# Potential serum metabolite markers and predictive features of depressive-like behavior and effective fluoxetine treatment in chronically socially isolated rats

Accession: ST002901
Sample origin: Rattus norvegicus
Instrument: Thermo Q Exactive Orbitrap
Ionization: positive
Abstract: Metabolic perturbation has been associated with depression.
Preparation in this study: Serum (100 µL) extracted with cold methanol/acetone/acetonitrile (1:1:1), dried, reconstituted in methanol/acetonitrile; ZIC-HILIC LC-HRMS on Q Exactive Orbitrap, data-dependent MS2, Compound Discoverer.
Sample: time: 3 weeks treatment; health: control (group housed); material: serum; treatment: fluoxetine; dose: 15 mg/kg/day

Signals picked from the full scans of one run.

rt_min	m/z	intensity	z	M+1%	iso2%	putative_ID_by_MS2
3.19	721.2093	3.7e6	1	40	76
3.19	241.0932	3.2e6	-	-	-
3.19	165.0462	2.6e6	-	-	-
3.19	128.0618	2.3e6	-	-	-
3.19	151.0305	2.0e6	1	11	29	C9H8Cl+
3.19	60.0230	1.8e6	-	-	-
3.25	304.2988	5.9e6	-	-	-	C21H38N [M]+
3.25	81.0446	5.4e6	1	6	-	C4H5N2+
3.41	83.0603	7.5e7	-	-	-
3.46	298.3460	5.8e6	1	19	-	C20H44N+
3.46	61.0417	2.4e6	-	-	-
3.51	61.0398	6.5e8	1	0	-
3.51	102.0660	8.7e7	1	3	-
3.51	121.0717	1.8e7	-	-	-
3.51	62.0431	9.8e6	-	-	-
3.51	62.0367	5.9e6	-	-	-
3.57	61.0397	5.9e8	1	0	-
3.57	224.0831	1.7e8	1	13	32	C12H15ClNO+
3.57	207.0567	4.6e7	1	13	31	C12H12ClO+
3.57	166.0414	2.0e7	-	-	-	C9H9ClN+
3.57	179.0618	1.3e7	1	11	31	C11H12Cl+
3.57	127.0120	6.8e6	-	-	-
3.57	168.0384	6.5e6	-	-	-
3.57	100.0755	3.1e6	-	-	-
3.57	206.0726	2.3e6	-	-	-
3.57	163.0304	1.7e6	-	-	-
3.73	81.0446	5.6e6	-	-	-
3.79	258.2783	7.7e6	-	-	-	C16H36NO+
3.84	84.0638	3.2e6	-	-	-
3.84	221.1191	2.6e6	-	-	-
3.89	221.1103	1.6e9	1	13	5
3.89	222.1086	8.7e6	-	-	-
3.89	230.2472	4.6e6	-	-	-
3.89	477.1893	2.7e6	1	31	37
3.89	164.0523	2.0e6	-	-	-	C9H10NS+
3.95	504.2084	1.5e7	1	26	-
3.95	221.0991	1.1e7	-	-	-
3.95	81.0446	5.7e6	-	-	-
3.95	441.2130	3.4e6	-	-	-
3.95	221.0895	1.9e6	1	10	-
3.95	200.2369	1.7e6	-	-	-	C13H30N+
4.00	102.0660	4.5e6	-	-	-	C3H8N3O+
4.00	133.0605	2.0e6	-	-	-
4.11	238.0988	1.1e9	1	14	32	Ketamine, C13H16ClNO [M+H]+
4.11	83.0602	8.8e7	1	5	-
4.11	207.0567	4.3e7	1	13	32
4.11	125.0150	4.1e7	1	9	30
4.11	166.0415	3.7e7	1	9	33
4.11	179.0618	1.8e7	1	11	31	C11H12Cl+
4.11	220.0883	1.7e7	-	-	-	C13H15ClN+
4.11	222.0854	4.6e6	1	13	-
4.11	163.0304	3.6e6	1	12	27	C10H8Cl+
4.11	152.0258	2.8e6	1	10	26
4.11	189.0461	2.5e6	1	14	36	C12H10Cl+
4.11	165.0098	2.5e6	1	6	29
4.11	241.0933	2.3e6	-	-	-
4.11	237.1052	2.1e6	-	-	-
4.11	165.0462	1.9e6	1	21	-
4.16	81.0446	5.6e6	-	-	-
4.16	330.3355	4.0e6	-	-	-	C20H44NO2+
4.16	239.0967	3.2e6	-	-	-
4.22	83.0602	7.6e7	1	5	-
4.22	346.3304	5.7e6	-	-	-
4.27	302.3044	1.3e7	1	18	-
4.38	83.0602	7.7e7	-	-	-
4.38	318.2994	2.5e7	1	20	2	C18H40NO3+
4.38	253.0998	2.0e7	1	12	4	C12H17N2O2S+
4.38	362.3253	3.9e6	1	21	3
4.44	274.2734	7.0e7	1	17	1	C16H36NO2+
4.44	61.0398	8.5e6	-	-	-
4.49	95.0602	2.5e6	-	-	-
4.55	83.0602	7.0e7	-	-	-
4.55	290.2681	4.9e6	1	18	1
4.60	246.2421	9.1e6	1	15	-	C14H32NO2+
4.71	134.0598	2.4e7	1	9	-
4.71	237.1051	1.5e7	1	11	-
4.77	61.0398	8.0e6	-	-	-
4.77	100.0755	3.8e6	-	-	-
4.82	139.0499	7.7e6	1	7	1	Urocanic acid, C6H6N2O2 [M+H]+
4.82	262.2369	4.0e6	1	14	-	C14H32NO3+
4.88	240.1142	2.6e6	1	15	30
4.93	61.0398	7.5e6	-	-	-
4.93	218.2110	7.1e6	1	12	-
4.93	81.0447	5.4e6	-	-	-
4.99	136.0615	3.0e6	1	5	-
5.04	334.2367	2.8e6	1	21	3	C20H32NO3+
5.10	296.1250	7.9e6	1	17	1
5.26	189.0866	4.2e6	1	8	1
5.26	130.0497	2.4e6	1	5	-
5.26	229.1178	2.3e6	1	10	-	C10H17N2O4+
5.26	211.0685	1.9e6	1	8	-
5.37	83.0602	5.5e7	-	-	-
5.37	95.0602	2.3e6	-	-	-	C5H7N2+
5.54	113.0343	1.7e6	1	5	-
5.65	242.0111	2.9e6	1	10	4	C9H8NO5S+
5.71	104.1067	2.1e6	-	-	-
5.82	426.3568	8.2e6	1	26	-	CAR 18:1, C25H47NO4 [M+H]+
5.82	428.3726	3.5e6	1	25	4
5.87	424.3408	7.9e6	1	26	-	C25H46NO4+
5.87	328.1381	5.1e6	1	16	2	C15H22NO7+
5.93	83.0602	8.5e7	1	6	-
5.93	400.3409	1.3e7	1	25	3	C23H46NO4+
5.93	81.0447	6.9e6	-	-	-	C4H5N2+
5.93	95.0602	3.1e6	-	-	-	C5H7N2+
5.93	398.3252	1.9e6	1	23	-	C23H44NO4+
5.99	253.0998	8.1e7	1	12	6	C12H17N2O2S+
5.99	370.2940	2.4e6	1	23	-	C21H40NO4+
6.04	83.0602	1.0e8	1	5	-
6.04	61.0398	4.8e6	-	-	-
6.04	271.0916	2.0e6	1	10	-
6.04	190.0494	1.8e6	1	10	-
6.10	294.1539	2.4e7	1	13	2
6.10	372.3098	4.2e6	1	21	-	CAR 14:0, C21H41NO4 [M+H]+
6.10	219.1738	2.0e6	1	17	-
6.21	344.2785	3.0e6	1	19	-
6.21	104.1067	2.3e6	-	-	-
6.21	132.1016	1.8e6	-	-	-
6.27	252.0780	8.5e6	1	14	33	C13H15ClNO2+
6.43	209.0724	2.3e6	-	-	-
6.49	226.0989	1.8e6	1	13	31
6.49	533.3244	1.6e6	1	27	-
6.54	254.0936	1.6e7	-	-	-	C13H17ClNO2+
6.54	256.0906	5.0e6	1	15	1
6.60	83.0602	1.3e8	-	-	-
6.60	238.0624	2.3e6	1	12	34	C12H13ClNO2+
6.65	240.0780	4.1e7	1	13	32	C12H15ClNO2+
6.65	166.0720	1.7e7	1	6	1
6.65	61.0398	7.0e6	-	-	-
6.65	81.0447	6.8e6	-	-	-	C4H5N2+
6.65	195.0567	3.8e6	1	12	31	C11H12ClO+
6.65	177.0462	2.2e6	1	11	30
6.71	300.2888	8.7e6	1	19	-
6.71	282.2783	4.5e6	1	18	-
6.71	74.0599	4.0e6	1	3	-
6.71	104.1067	3.7e6	1	6	-	C5H14NO+
6.71	288.2160	2.6e6	1	15	-
6.71	184.0634	1.8e6	1	5	-	C5H14NO4S+
6.76	156.1380	5.4e6	1	9	-
6.76	219.1738	1.6e6	-	-	-	C15H23O+
6.81	83.0602	1.5e8	-	-	-
6.87	750.5411	1.7e6	1	47	-
6.93	280.1383	6.3e6	1	13	1	C11H22NO7+
6.93	81.0447	6.3e6	-	-	-	C4H5N2+
6.93	627.5330	2.2e6	1	42	10
6.93	752.5565	1.7e6	1	46	-
6.98	260.1850	2.5e6	1	15	-
6.98	768.5516	2.0e6	1	49	12
7.10	744.5519	3.0e6	1	47	18	C41H79NO8P+
7.16	74.0599	2.5e6	-	-	-
7.16	716.5206	2.1e6	1	46	30	PE 34:2, C39H74NO8P [M+H]+
7.21	83.0602	1.5e8	-	-	-
7.21	246.1693	4.2e7	1	13	1
7.21	279.1694	1.8e6	-	-	-
7.27	142.1223	6.9e6	1	8	-	C8H16NO+
7.32	116.1067	2.3e7	1	6	-	C6H14NO+
7.32	312.1101	1.7e6	1	11	4	C11H22NO7S+
7.38	245.1852	2.0e6	1	12	-
7.38	174.1233	1.8e6	1	9	-	C7H16N3O2+
7.38	244.1535	1.7e6	-	-	-	CAR 5:1, C12H22NO4 [M]+
7.44	100.0755	6.4e6	1	5	-
7.49	83.0602	1.7e8	1	4	-
7.49	232.1538	1.2e8	1	12	1	C11H22NO4+
7.49	60.0445	2.1e6	1	3	-
7.55	61.0398	6.3e6	-	-	-
7.60	112.0503	4.3e6	1	4	-
7.60	258.1077	2.2e6	-	-	-
7.60	102.0911	1.9e6	1	5	-
7.66	104.1067	3.5e6	-	-	-
7.66	173.0917	2.0e6	1	7	-
7.71	158.1537	1.3e7	1	10	-	C9H20NO+
7.71	202.1070	1.2e7	1	10	-	C9H16NO4+
7.71	86.0962	5.0e6	1	6	-	C5H12N+
7.82	181.1080	2.7e6	-	-	-	C8H13N4O+
7.82	226.0814	2.1e6	-	-	-	C9H12N3O4+
7.88	464.3125	1.1e7	-	-	-	C23H47NO6P+
7.88	466.3283	6.6e6	1	28	-
7.88	104.1067	3.2e6	-	-	-
7.88	462.2966	2.8e6	-	-	-
7.88	263.0952	2.0e6	-	-	-	C12H15N4OS+
7.88	160.1325	1.9e6	-	-	-	C8H18NO2+
7.93	438.2965	7.3e6	-	-	-
7.93	218.1296	3.0e6	-	-	-
7.99	218.1382	4.5e8	1	11	1	C10H20NO4+
7.99	160.1328	3.1e7	1	8	-	C8H18NO2+
7.99	502.2913	9.4e6	1	28	-
7.99	338.0858	2.7e6	1	15	-
7.99	219.1358	1.9e6	-	-	-
7.99	85.0281	1.8e6	-	-	-
8.04	83.0602	1.9e8	1	5	-
8.04	482.3229	2.3e7	1	25	4
8.04	207.1123	2.2e7	1	11	-	C11H15N2O2+
8.04	478.2915	1.9e7	1	24	-	C23H45NO7P+
8.04	480.3074	8.1e6	1	23	-
8.04	468.3072	1.9e6	1	23	-	LPE 17:0, C22H46NO7P [M+H]+
8.04	601.3328	1.9e6	1	31	-
8.04	583.3222	1.9e6	-	-	-
8.10	454.2916	1.9e7	1	23	4
8.10	132.1016	5.6e6	-	-	-	C6H14NO2+
8.10	120.0805	2.0e6	-	-	-
8.16	173.1281	8.3e7	1	9	-	C8H17N2O2+
